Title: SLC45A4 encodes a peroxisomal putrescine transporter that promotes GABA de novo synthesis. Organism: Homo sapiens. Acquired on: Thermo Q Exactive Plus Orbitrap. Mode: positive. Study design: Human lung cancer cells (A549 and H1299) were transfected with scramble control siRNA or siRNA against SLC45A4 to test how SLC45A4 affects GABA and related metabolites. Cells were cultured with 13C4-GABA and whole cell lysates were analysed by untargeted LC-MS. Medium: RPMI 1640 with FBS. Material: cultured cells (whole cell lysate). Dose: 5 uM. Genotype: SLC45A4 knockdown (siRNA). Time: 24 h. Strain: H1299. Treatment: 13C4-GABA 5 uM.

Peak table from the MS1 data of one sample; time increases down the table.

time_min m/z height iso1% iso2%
6.78 140.068 1.2e5 - -
6.78 257.192 8.9e4 - -
6.78 425.042 7.6e4 - -
6.78 625.040 6.8e4 - -
6.78 384.043 6.8e4 - -
6.78 286.948 6.5e4 - -
6.78 241.973 5.6e4 - -
6.78 301.034 5.2e4 - -
6.78 127.087 3.9e4 - -
6.78 543.038 1.6e5 - -
6.78 367.000 1.5e5 - -
6.78 553.014 1.2e5 - -
6.78 469.032 1.1e5 - -
6.78 358.918 9.7e4 - -
6.78 129.052 9.0e4 - -
6.78 168.099 6.5e4 - -
6.78 371.034 6.1e4 - -
6.78 224.186 5.2e4 - -
6.78 731.004 4.7e4 - -
6.79 239.088 1.1e5 - -
6.79 554.993 8.6e4 - -
6.79 649.001 7.6e4 - -
6.79 471.011 6.7e4 - -
6.79 218.025 6.1e4 - -
6.79 208.075 6.0e4 - -
6.79 135.016 1.6e5 - -
6.79 258.032 1.2e5 - -
6.79 286.941 1.1e5 - -
6.79 336.089 7.7e4 - -
6.79 364.016 4.9e4 - -
6.80 328.987 2.5e5 - -
6.80 142.051 2.5e5 - -
6.80 176.040 2.3e5 - -
6.80 371.144 2.0e5 - -
6.80 155.015 1.9e5 - -
6.80 289.031 1.6e5 - -
6.80 165.001 1.5e5 - -
6.80 556.972 8.8e4 - -
6.80 453.147 8.2e4 - -
6.80 404.992 7.6e4 - -
